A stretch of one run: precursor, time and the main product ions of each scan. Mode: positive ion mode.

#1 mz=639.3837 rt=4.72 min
moz = { 223.0524, 224.0555, 271.2064, 272.2097, 279.1153, 280.1187, 335.1781, 336.1819, 453.1241, 454.1277, 509.1869, 510.1899, 565.2495, 566.2526, 621.3111, 622.3140 };
I = { 54, 28, 29, 37, 49, 40, 46, 59, 60, 90, 141, 331, 56, 306, 36, 999 };

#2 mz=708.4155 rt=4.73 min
moz = { 88.0768, 88.1135, 509.1868, 565.2490, 621.3102, 706.1466 };
I = { 225, 999, 63, 56, 556, 52 };

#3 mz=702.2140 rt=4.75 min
moz = { 73.0495, 147.0663, 149.0448, 207.0313, 221.0875, 223.0632, 267.0015, 281.0536, 297.0857, 315.0906, 324.9849, 339.0426, 341.0202, 355.0710, 371.1025, 389.1190, 429.0886, 445.1218, 463.1354, 489.0654, 503.0994, 519.1335, 643.2852, 644.2788, 651.1354, 667.1718, 685.2039, 702.2166 };
I = { 14, 27, 18, 47, 18, 162, 112, 196, 92, 13, 13, 19, 287, 622, 628, 16, 362, 409, 24, 16, 19, 34, 20, 16, 25, 108, 19, 999 };

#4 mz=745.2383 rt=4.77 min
moz = { 59.0633, 100.1141, 125.1102, 643.2865, 683.1281, 745.2482 };
I = { 102, 42, 76, 30, 91, 999 };

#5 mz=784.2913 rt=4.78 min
moz = { 55.0584, 83.0887, 100.1140, 184.0731, 460.9338, 460.9472, 460.9633, 522.9728, 611.0132, 611.0389, 677.0768, 685.2231, 689.0783, 689.1061, 724.2786, 765.5779, 784.2894 };
I = { 6, 7, 163, 15, 12, 48, 12, 94, 14, 86, 14, 7, 22, 14, 15, 76, 999 };

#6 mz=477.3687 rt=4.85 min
moz = { 57.0734, 59.0631, 147.1122, 175.0343, 213.1692, 215.1409, 223.0530, 279.1042, 279.1188, 305.0370, 335.1777, 361.0939, 361.1111, 417.1587, 477.3665 };
I = { 27, 358, 43, 32, 87, 175, 178, 40, 76, 146, 291, 113, 45, 877, 999 };

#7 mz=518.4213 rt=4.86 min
moz = { 55.0550, 83.0875, 100.1137, 518.4192 };
I = { 21, 44, 642, 999 };

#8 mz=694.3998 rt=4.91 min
moz = { 74.0980, 100.1139, 407.2640, 579.5353, 621.3153, 634.1556, 634.2277, 635.4545, 677.3452, 677.3606, 677.3870, 694.4006 };
I = { 112, 44, 7, 150, 13, 6, 6, 6, 7, 6, 18, 999 };

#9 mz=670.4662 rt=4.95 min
moz = { 105.0702, 119.0842, 129.0573, 373.3438, 505.3544, 625.4211, 670.4564 };
I = { 175, 25, 77, 88, 51, 738, 999 };

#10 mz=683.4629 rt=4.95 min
moz = { 59.0641, 280.1217, 337.1824, 511.1971, 545.2855, 566.2638, 567.2482, 610.2750, 623.3195, 623.3521, 623.4507, 666.3683, 683.4677 };
I = { 63, 24, 39, 139, 50, 51, 17, 26, 607, 18, 133, 18, 999 };

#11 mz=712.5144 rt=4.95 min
moz = { 88.0769, 88.1112, 100.1118, 184.0721, 625.4135, 712.5175 };
I = { 147, 98, 39, 71, 65, 999 };

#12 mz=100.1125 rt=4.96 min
moz = { 53.0425, 55.0578, 83.0877, 100.1145 };
I = { 42, 999, 725, 696 };

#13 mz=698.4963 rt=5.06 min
moz = { 475.4708, 493.4801, 514.4598, 515.4651, 638.4426, 638.4603, 639.4557, 696.3237 };
I = { 22, 27, 123, 672, 62, 109, 999, 29 };

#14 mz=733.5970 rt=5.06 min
moz = { 184.0738, 675.5444, 733.5966 };
I = { 335, 999, 131 };

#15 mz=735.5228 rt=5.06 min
moz = { 184.0739, 185.0757, 186.0798, 459.7820, 514.4626, 616.1907, 617.1633, 638.4528, 638.4736, 675.2378, 675.9725, 676.4835, 676.5225, 676.5461, 677.5475, 697.5218, 705.5023, 735.5223 };
I = { 293, 104, 22, 23, 138, 92, 39, 160, 27, 55, 124, 41, 117, 82, 999, 265, 321, 314 };

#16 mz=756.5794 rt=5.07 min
moz = { 95.0878, 104.1012, 109.0996, 135.1174, 137.1310, 149.1353, 177.1677, 184.0716, 185.0742, 201.1609, 203.1798, 285.2595, 514.4597, 515.4608, 545.4761, 545.5100, 597.4840, 639.4327, 639.4600, 697.5250, 698.5315, 698.5557, 726.5028, 739.3884 };
I = { 146, 105, 30, 60, 81, 42, 69, 467, 70, 49, 98, 58, 39, 313, 80, 999, 126, 218, 269, 698, 941, 319, 139, 141 };

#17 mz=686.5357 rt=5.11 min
moz = { 100.1127, 184.0786, 514.4493, 587.3287, 638.4412, 638.4621, 675.5373, 675.5744, 686.5411 };
I = { 90, 243, 102, 36, 302, 76, 369, 78, 999 };

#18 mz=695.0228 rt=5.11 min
moz = { 236.2350, 280.2668, 281.2610, 346.0079, 474.4711, 475.4685, 492.4812, 579.5247, 579.5389, 655.4128, 664.9850, 665.4746, 665.5128, 695.0181 };
I = { 40, 74, 87, 55, 201, 64, 74, 80, 123, 19, 95, 133, 95, 999 };

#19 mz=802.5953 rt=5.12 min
moz = { 184.0734, 784.5826, 802.5896 };
I = { 225, 999, 937 };

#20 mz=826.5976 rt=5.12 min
moz = { 184.0735, 549.4922, 767.5203, 808.5853, 826.5880 };
I = { 198, 82, 46, 999, 855 };

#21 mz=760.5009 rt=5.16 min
moz = { 59.0637, 184.0733, 185.0768, 308.2979, 309.2998, 549.4995, 601.5154, 619.4726, 619.5302, 700.4799, 700.5045, 701.5518, 702.5046, 702.5642, 716.3699, 742.5298, 743.5306, 743.5464, 760.5085 };
I = { 53, 364, 34, 26, 20, 19, 107, 39, 20, 48, 29, 89, 68, 662, 24, 113, 27, 42, 999 };

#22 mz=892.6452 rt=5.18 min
moz = { 59.0636, 104.1129, 184.0646, 184.0709, 184.0770, 236.2407, 492.4517, 492.4799, 510.4819, 642.4442, 664.4417, 665.4196, 665.4913, 709.5237, 723.5355, 724.5387, 725.5523, 727.3936, 727.4145, 768.4966, 773.4836, 807.5276, 807.5557, 809.4840, 816.5945, 830.4827, 830.5142, 832.4714, 832.5370, 833.4658, 834.5368, 834.6105, 861.4310, 862.5250, 875.5397, 892.6450 };
I = { 22, 19, 8, 13, 23, 9, 8, 89, 36, 13, 10, 57, 13, 26, 40, 13, 13, 8, 10, 10, 14, 11, 11, 18, 212, 36, 53, 30, 11, 11, 7, 262, 7, 36, 15, 999 };

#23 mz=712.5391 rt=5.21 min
moz = { 184.0728, 500.4851, 540.4697, 540.4905, 664.4575, 664.4800, 677.4924, 683.5639, 695.5201, 701.5540, 701.5981, 712.5402 };
I = { 337, 22, 163, 85, 76, 185, 25, 26, 64, 688, 58, 999 };

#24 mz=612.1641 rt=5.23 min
moz = { 207.0324, 223.0642, 248.9898, 265.0186, 267.0008, 281.0518, 297.0840, 299.0665, 355.0726, 371.0993, 373.0830, 595.1387, 612.1636 };
I = { 157, 272, 31, 34, 74, 999, 433, 72, 806, 44, 60, 193, 365 };

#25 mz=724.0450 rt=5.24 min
moz = { 146.9830, 540.4763, 541.4807, 664.4660, 665.4745, 724.0410 };
I = { 30, 709, 119, 999, 231, 53 };

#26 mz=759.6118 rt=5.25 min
moz = { 184.0735, 701.5616, 759.6009 };
I = { 265, 999, 205 };

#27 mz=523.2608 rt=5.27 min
moz = { 107.0514, 115.0543, 129.0694, 131.0846, 131.0925, 141.0718, 144.0540, 145.0679, 159.0197, 159.0805, 215.0861 };
I = { 110, 53, 74, 75, 75, 175, 59, 39, 347, 999, 192 };

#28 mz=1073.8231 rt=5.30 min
moz = { 540.4879, 621.3477, 622.3510, 664.4698, 723.5439, 724.5383, 1073.8192 };
I = { 122, 50, 42, 279, 999, 68, 691 };

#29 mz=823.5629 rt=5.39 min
moz = { 184.0741, 185.0800, 524.3281, 528.4722, 563.4976, 563.5347, 623.4947, 623.5165, 637.4626, 640.5596, 640.5770, 653.4658, 711.5278, 711.5512, 712.5426, 761.4982, 763.4368, 763.4789, 764.4858, 764.5076, 764.5714, 779.4626, 787.4882, 787.5259, 790.4973, 793.4882, 801.5376, 805.5749, 806.5179, 820.5371, 823.5660 };
I = { 100, 16, 8, 8, 14, 21, 29, 6, 12, 27, 29, 12, 11, 19, 22, 17, 7, 217, 10, 35, 27, 10, 36, 18, 14, 17, 10, 44, 37, 24, 999 };

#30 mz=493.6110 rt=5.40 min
moz = { 100.1158, 101.1147, 102.1284, 103.0911, 103.1319, 142.1695, 149.0230, 165.0920, 304.2345, 363.1800, 420.2247, 420.2431, 429.3672, 430.3769, 445.3594, 448.3353, 448.3651, 476.2833, 476.3094, 491.8496 };
I = { 131, 72, 220, 146, 60, 42, 58, 69, 83, 68, 36, 85, 148, 999, 150, 100, 100, 26, 52, 26 };

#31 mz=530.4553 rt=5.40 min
moz = { 100.1159, 151.0773, 167.0657, 167.0725, 207.0991, 431.3530, 530.4574 };
I = { 76, 24, 25, 99, 47, 999, 553 };

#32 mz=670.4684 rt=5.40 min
moz = { 119.0862, 129.0533, 267.2711, 385.2951, 413.3228, 519.3761, 533.3759, 533.3900, 653.4398, 670.4673 };
I = { 217, 25, 57, 42, 66, 49, 69, 37, 999, 663 };

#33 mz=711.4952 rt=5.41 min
moz = { 146.9836, 488.4863, 506.4862, 528.4755, 652.4692 };
I = { 27, 23, 21, 684, 999 };

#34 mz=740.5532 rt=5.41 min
moz = { 88.1155, 119.0857, 184.0714, 459.2476, 641.3720, 652.4808, 681.4550, 711.5375, 723.4482 };
I = { 315, 122, 682, 120, 142, 999, 583, 745, 150 };

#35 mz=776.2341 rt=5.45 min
moz = { 147.0641, 149.0426, 207.0321, 221.0845, 223.0630, 266.9991, 281.0518, 297.0823, 324.9863, 341.0187, 355.0707, 371.1030, 389.1155, 415.0362, 429.0896, 445.1215, 503.1079, 519.1396, 741.1931, 776.2342 };
I = { 15, 10, 30, 15, 71, 92, 228, 85, 12, 192, 475, 471, 33, 30, 260, 285, 173, 63, 200, 999 };

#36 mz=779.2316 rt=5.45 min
moz = { 223.0652, 224.0671, 266.9993, 268.9960, 281.0514, 282.0523, 283.0517, 284.0492, 297.0845, 341.0188, 342.0180, 343.0173, 344.0175, 355.0710, 356.0732, 357.0703, 358.0701, 371.1042, 372.1041, 373.1012, 374.1038, 418.0376, 429.0909, 430.0917, 431.0886, 432.0866, 445.1236, 446.1237, 447.1176, 448.1220, 504.1133, 505.1075, 506.1083, 522.1348, 744.1933, 779.2313 };
I = { 27, 17, 19, 17, 55, 37, 35, 17, 31, 41, 37, 45, 38, 85, 117, 114, 73, 83, 127, 119, 78, 16, 29, 55, 61, 56, 35, 57, 69, 65, 39, 43, 59, 19, 165, 999 };

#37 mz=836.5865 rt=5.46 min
moz = { 184.0741, 751.5441, 778.4741, 778.5395, 778.5983, 805.5538, 818.6112, 836.5848 };
I = { 133, 86, 39, 999, 49, 79, 280, 176 };

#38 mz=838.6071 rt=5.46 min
moz = { 184.0737, 780.5564, 838.6102 };
I = { 135, 999, 250 };

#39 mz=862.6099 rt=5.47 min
moz = { 100.1129, 184.0733, 520.4963, 564.3552, 602.5259, 777.4783, 782.5327, 804.4186, 804.5576, 862.6114 };
I = { 38, 111, 20, 23, 31, 60, 22, 22, 999, 163 };

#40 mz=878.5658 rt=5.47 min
moz = { 184.0722, 601.5210, 818.4967, 861.5388, 861.5673, 878.5760 };
I = { 52, 999, 49, 122, 33, 344 };

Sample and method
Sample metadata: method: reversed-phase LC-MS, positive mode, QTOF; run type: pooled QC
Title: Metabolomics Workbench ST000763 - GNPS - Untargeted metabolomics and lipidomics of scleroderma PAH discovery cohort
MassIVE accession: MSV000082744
